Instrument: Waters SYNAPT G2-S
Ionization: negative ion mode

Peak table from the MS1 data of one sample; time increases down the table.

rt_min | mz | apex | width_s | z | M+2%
13.76 | 550.796 | 4.0e2 | 16 | - | -
13.76 | 375.842 | 3.9e2 | 36 | - | -
13.76 | 490.810 | 3.7e2 | 28 | - | -
13.76 | 576.755 | 3.6e2 | 39 | - | -
13.76 | 392.844 | 3.3e2 | 31 | - | -
13.76 | 250.840 | 3.3e2 | 41 | - | -
13.76 | 190.872 | 3.1e2 | 28 | - | -
13.76 | 592.726 | 2.7e2 | 23 | - | -
13.76 | 776.636 | 2.4e2 | 20 | - | -
13.76 | 137.899 | 2.4e2 | 28 | - | -
13.76 | 728.696 | 2.3e2 | 15 | - | -
13.76 | 174.879 | 2.1e2 | 28 | - | -
13.76 | 203.904 | 2.1e2 | 36 | - | -
13.76 | 524.741 | 2.0e2 | 33 | - | -
13.76 | 563.723 | 2.0e2 | 28 | - | -
13.76 | 315.884 | 1.6e2 | 23 | - | -
13.81 | 488.827 | 1.2e3 | 33 | 1 | -
13.81 | 492.804 | 1.0e3 | 44 | - | -
13.81 | 211.908 | 9.5e2 | 39 | - | -
13.81 | 350.857 | 8.5e2 | 24 | - | -
13.81 | 117.936 | 8.2e2 | 33 | - | -
13.81 | 206.973 | 6.6e2 | 33 | - | -
13.81 | 233.930 | 6.1e2 | 33 | - | -
13.81 | 495.739 | 5.1e2 | 23 | - | -
13.81 | 342.823 | 5.0e2 | 16 | - | -
13.81 | 605.758 | 4.7e2 | 40 | - | -
13.81 | 191.935 | 4.3e2 | 44 | - | -
13.81 | 388.802 | 4.0e2 | 33 | - | -
13.81 | 335.889 | 3.8e2 | 75 | - | -
13.81 | 531.752 | 3.8e2 | 20 | - | -
13.81 | 624.799 | 3.7e2 | 44 | - | -
13.81 | 245.895 | 3.5e2 | 36 | - | -
13.81 | 178.977 | 3.4e2 | 56 | - | -
13.81 | 369.858 | 3.4e2 | 24 | - | -
13.81 | 422.824 | 3.1e2 | 20 | - | -
13.81 | 575.760 | 2.9e2 | 28 | - | -
13.81 | 410.812 | 2.9e2 | 28 | - | -
13.81 | 660.713 | 2.9e2 | 24 | - | -
13.81 | 427.752 | 2.8e2 | 39 | - | -
13.81 | 452.812 | 2.8e2 | 36 | - | -
13.81 | 506.769 | 2.8e2 | 44 | - | -
13.81 | 456.791 | 2.7e2 | 69 | - | -
13.81 | 493.801 | 2.3e2 | 36 | - | -
13.81 | 686.770 | 2.2e2 | 35 | - | -
13.81 | 438.785 | 2.1e2 | 31 | - | -
13.81 | 573.785 | 2.1e2 | 36 | - | -
13.81 | 192.931 | 1.8e2 | 28 | - | -
13.81 | 667.724 | 1.6e2 | 20 | - | -
13.81 | 274.857 | 1.6e2 | 52 | - | -
13.89 | 240.904 | 1.1e3 | 31 | - | -
13.89 | 163.941 | 1.1e3 | 36 | - | -
13.89 | 161.926 | 8.4e2 | 39 | - | -
13.89 | 278.853 | 8.2e2 | 33 | - | -
13.89 | 294.830 | 8.1e2 | 36 | - | -
13.89 | 556.814 | 6.7e2 | 20 | - | -
13.89 | 428.793 | 6.1e2 | 24 | - | -
13.89 | 346.840 | 5.3e2 | 24 | - | -
13.89 | 379.818 | 4.4e2 | 28 | - | -
13.89 | 279.856 | 4.3e2 | 36 | - | -
13.89 | 354.834 | 4.0e2 | 20 | - | -
13.89 | 496.779 | 3.7e2 | 51 | - | -
13.89 | 410.783 | 3.7e2 | 13 | - | -
13.89 | 595.701 | 3.0e2 | 35 | - | -
13.89 | 330.879 | 3.0e2 | 43 | - | -
13.89 | 357.870 | 3.0e2 | 36 | - | -
13.89 | 631.714 | 2.5e2 | 31 | - | -
13.89 | 426.797 | 2.4e2 | 41 | - | -
13.89 | 261.888 | 2.4e2 | 35 | - | -
13.89 | 486.829 | 2.3e2 | 43 | - | -
13.89 | 634.758 | 2.2e2 | 31 | - | -
13.95 | 550.801 | 5.1e2 | 23 | - | -
13.95 | 463.767 | 5.0e2 | 28 | - | -
13.95 | 560.792 | 3.3e2 | 28 | - | -
13.95 | 556.748 | 2.6e2 | 23 | - | -
13.95 | 153.920 | 2.5e2 | 35 | - | -
13.95 | 401.834 | 2.4e2 | 44 | - | -
13.95 | 377.850 | 2.2e2 | 20 | - | -
13.95 | 349.852 | 2.1e2 | 24 | - | -
13.95 | 564.767 | 1.9e2 | 51 | - | -
13.95 | 642.739 | 1.7e2 | 24 | - | -
13.95 | 524.777 | 1.4e2 | 39 | - | -
14.03 | 422.818 | 2.5e2 | 39 | - | -
14.03 | 650.759 | 2.5e2 | 44 | - | -
14.03 | 273.891 | 2.5e2 | 23 | - | -
14.03 | 507.803 | 2.4e2 | 44 | - | -
14.03 | 514.786 | 2.3e2 | 24 | - | -
14.03 | 611.810 | 2.2e2 | 44 | - | -
14.03 | 426.815 | 2.1e2 | 36 | - | -
14.03 | 148.920 | 1.8e2 | 36 | - | -
14.03 | 260.860 | 1.8e2 | 31 | - | -
14.08 | 309.853 | 2.6e2 | 23 | - | -
14.08 | 412.976 | 1.5e2 | 43 | - | -
14.08 | 165.922 | 1.4e2 | 23 | - | -
14.16 | 527.815 | 3.9e2 | 52 | - | -
14.16 | 241.904 | 3.6e2 | 56 | - | -
14.16 | 644.743 | 3.2e2 | 43 | - | -
14.16 | 331.844 | 1.7e2 | 43 | - | -
14.22 | 240.912 | 3.2e2 | 41 | - | -
14.22 | 595.805 | 2.3e2 | 47 | - | -
14.22 | 444.865 | 2.1e2 | 31 | - | -
14.28 | 322.905 | 4.1e2 | 32 | - | -
14.28 | 511.854 | 2.5e2 | 28 | - | -
14.28 | 496.785 | 2.1e2 | 44 | - | -
14.28 | 340.869 | 1.8e2 | 32 | - | -
14.35 | 244.884 | 3.5e2 | 16 | - | -
14.35 | 565.808 | 2.4e2 | 52 | - | -
14.35 | 563.831 | 1.8e2 | 36 | - | -
14.35 | 197.910 | 1.6e2 | 44 | - | -
14.41 | 261.891 | 1.2e2 | 31 | - | -
14.49 | 309.869 | 3.3e2 | 56 | - | -
14.49 | 381.833 | 2.9e2 | 56 | - | -
14.49 | 391.828 | 1.5e2 | 28 | - | -
14.49 | 481.794 | 1.2e2 | 20 | - | -
14.55 | 557.790 | 1.9e2 | 28 | - | -
14.55 | 397.823 | 1.4e2 | 24 | - | -
14.55 | 407.818 | 1.1e2 | 36 | - | -
14.68 | 643.845 | 1.2e2 | 20 | - | -
